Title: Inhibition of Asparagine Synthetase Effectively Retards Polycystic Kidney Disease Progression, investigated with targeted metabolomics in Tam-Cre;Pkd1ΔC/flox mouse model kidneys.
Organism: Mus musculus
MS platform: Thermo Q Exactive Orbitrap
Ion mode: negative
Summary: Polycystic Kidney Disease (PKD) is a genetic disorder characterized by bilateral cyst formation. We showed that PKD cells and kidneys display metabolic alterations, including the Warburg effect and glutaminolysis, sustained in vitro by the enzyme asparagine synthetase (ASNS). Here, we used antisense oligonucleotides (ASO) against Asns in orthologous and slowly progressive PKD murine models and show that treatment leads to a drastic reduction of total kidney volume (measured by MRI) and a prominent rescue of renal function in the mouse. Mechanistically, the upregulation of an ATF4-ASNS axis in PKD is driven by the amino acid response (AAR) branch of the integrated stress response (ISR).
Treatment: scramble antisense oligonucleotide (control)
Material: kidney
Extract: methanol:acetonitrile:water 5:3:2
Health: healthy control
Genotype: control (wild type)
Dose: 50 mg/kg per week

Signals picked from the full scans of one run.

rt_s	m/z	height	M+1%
39	83.025	9.3e5	-
39	202.072	8.4e5	-
39	268.104	7.9e5	16
40	181.072	5.1e6	-
40	118.051	2.8e6	4
40	304.071	2.4e6	9
40	273.008	2.4e6	-
40	172.062	1.8e6	-
40	161.046	1.3e6	-
40	119.035	1.2e6	-
40	71.014	1.1e6	-
40	298.114	1.1e6	-
40	306.086	1.1e6	15
40	325.125	9.6e5	12
40	217.048	9.2e5	-
40	260.023	9.1e5	-
40	88.040	4.6e6	-
40	196.073	3.0e6	-
40	151.061	1.4e6	-
40	387.165	1.3e6	-
40	101.024	1.0e6	-
40	253.093	9.5e5	-
40	263.077	8.7e5	-
40	466.124	1.5e7	16
40	341.109	1.4e7	13
40	401.130	9.3e6	15
40	387.114	7.3e6	15
40	215.104	5.4e6	-
40	180.034	5.3e6	5
40	472.178	4.6e6	-
40	132.012	3.0e6	-
40	162.023	2.8e6	-
40	174.077	2.8e6	8
40	130.062	2.7e6	-
40	145.963	2.4e6	-
40	147.066	1.3e6	-
40	187.109	8.4e5	-
40	195.033	8.1e5	-
40	345.097	7.8e5	-
40	124.007	2.0e7	-
40	245.012	1.9e7	9
40	154.062	5.8e6	-
40	301.057	2.5e6	-
40	114.056	2.1e6	-
40	275.023	1.8e6	-
40	250.072	1.7e6	-
40	249.007	1.7e6	-
40	408.090	1.4e6	-
40	158.040	1.2e6	-
40	114.031	9.8e5	-
40	116.929	9.7e5	-
41	112.986	6.4e7	2
41	68.996	1.2e7	-
41	188.093	9.9e6	-
41	218.103	6.2e6	-
41	144.067	3.5e6	-
41	220.065	2.5e6	-
41	176.039	2.4e6	-
41	217.108	2.3e6	-
41	213.034	2.0e6	-
41	204.981	2.0e6	-
41	340.104	1.8e6	-
41	194.046	1.8e6	-
41	186.077	1.8e6	-
41	187.098	1.7e6	-
41	238.021	1.6e6	-
41	285.062	1.5e6	-
41	181.051	1.5e6	-
41	244.029	1.2e6	-
41	223.082	1.2e6	-
41	661.613	9.9e5	-
41	259.130	9.4e5	-
41	161.082	7.9e5	-
41	230.103	7.5e5	-
41	142.051	7.5e5	-
41	172.991	4.7e7	6
41	212.002	3.1e7	-
41	188.986	2.0e7	-
41	130.087	1.2e7	-
41	243.062	1.1e7	9
41	172.098	1.0e7	-
41	182.046	9.8e6	-
41	141.017	9.7e6	18
41	180.067	8.5e6	16
41	158.082	6.4e6	-
41	222.026	6.2e6	-
41	188.002	6.0e6	-
41	116.072	5.8e6	-
41	151.026	5.2e6	-
41	269.067	5.0e6	-
41	333.008	4.9e6	-
41	192.067	4.5e6	-
41	204.030	3.9e6	-
41	267.074	3.1e6	-
41	204.067	2.7e6	12
41	112.052	2.5e6	-
41	111.020	2.2e6	-
41	99.008	2.1e6	-
41	203.997	2.1e6	-
41	148.044	2.0e6	-
41	135.031	1.9e6	-
41	129.056	1.9e6	-
41	279.996	1.9e6	-
41	129.019	1.7e6	-
41	295.130	1.7e6	-
41	170.082	1.5e6	-
41	142.999	1.2e6	-
41	202.018	1.2e6	-
41	201.113	1.2e6	-
41	128.035	1.1e6	-
41	214.108	1.1e6	-
41	440.739	9.5e5	-
41	239.040	9.3e5	-
41	115.040	9.3e5	-
41	156.067	8.4e5	-
41	264.001	8.1e5	-
41	127.001	8.3e6	6
41	164.072	3.5e6	-
41	198.075	2.5e6	-
41	326.111	1.1e6	-
41	205.036	1.0e6	-
41	321.044	9.7e5	-
41	222.098	8.6e5	-
41	223.020	7.0e6	8
41	206.010	1.2e6	-
41	246.075	1.0e6	-
41	203.082	8.7e5	-
42	305.023	1.1e7	9
42	387.026	8.1e6	11
42	291.007	4.9e6	9
42	373.010	4.6e6	9
42	469.029	3.9e6	13
42	455.014	2.5e6	11
42	209.004	2.3e6	6
42	551.032	2.1e6	15
42	537.017	1.6e6	13
42	276.992	1.3e6	-
42	358.995	1.3e6	-
42	633.035	1.0e6	-
42	619.020	8.4e5	19
42	440.998	7.7e5	-
42	567.006	2.0e6	-
42	634.994	9.4e5	17
42	223.020	6.5e6	8
42	552.991	1.5e6	14
42	649.009	1.2e6	-
43	141.017	5.0e7	-
43	485.003	3.1e6	13
43	388.984	2.5e6	10
43	470.988	1.8e6	14
43	650.968	7.9e5	19
43	582.980	1.8e6	17
43	568.965	1.1e6	19
43	403.000	5.3e6	10
43	89.024	9.8e5	-
43	179.056	1.3e6	-
43	486.962	1.3e6	13
43	664.983	1.1e6	18
45	142.975	2.3e6	-
46	320.997	5.5e6	9
46	418.974	3.3e6	12
46	145.963	2.4e6	-
46	500.977	2.2e6	14
46	306.981	2.2e6	10
46	404.958	1.5e6	13
46	598.954	1.0e6	24
46	181.009	7.8e5	-
46	680.957	7.7e5	-
46	336.971	2.2e6	10
46	142.020	2.0e6	-
46	238.994	1.8e6	7
46	516.951	1.3e6	14
46	434.948	9.7e5	14
46	322.955	8.2e5	-
46	360.990	7.8e5	14
47	156.991	1.0e7	5
47	142.975	2.8e6	-
50	116.929	9.6e5	-
51	130.087	1.6e6	-
52	180.067	1.4e6	10
52	151.026	1.1e6	5
52	243.062	9.0e5	11
53	130.087	3.4e6	7
53	116.929	1.0e6	-
53	83.025	7.8e5	-
53	83.025	8.0e5	-
58	116.929	1.4e6	-
59	116.929	1.4e6	-
62	116.929	1.5e6	-
62	83.025	1.1e6	-
62	234.976	8.0e5	-
63	83.025	1.2e6	-
64	116.929	1.5e6	-
64	234.976	8.3e5	7
65	116.929	1.5e6	-
66	145.963	2.0e6	-
67	116.929	1.5e6	-
68	83.025	1.2e6	4
68	164.072	1.0e6	11
71	116.929	1.5e6	-
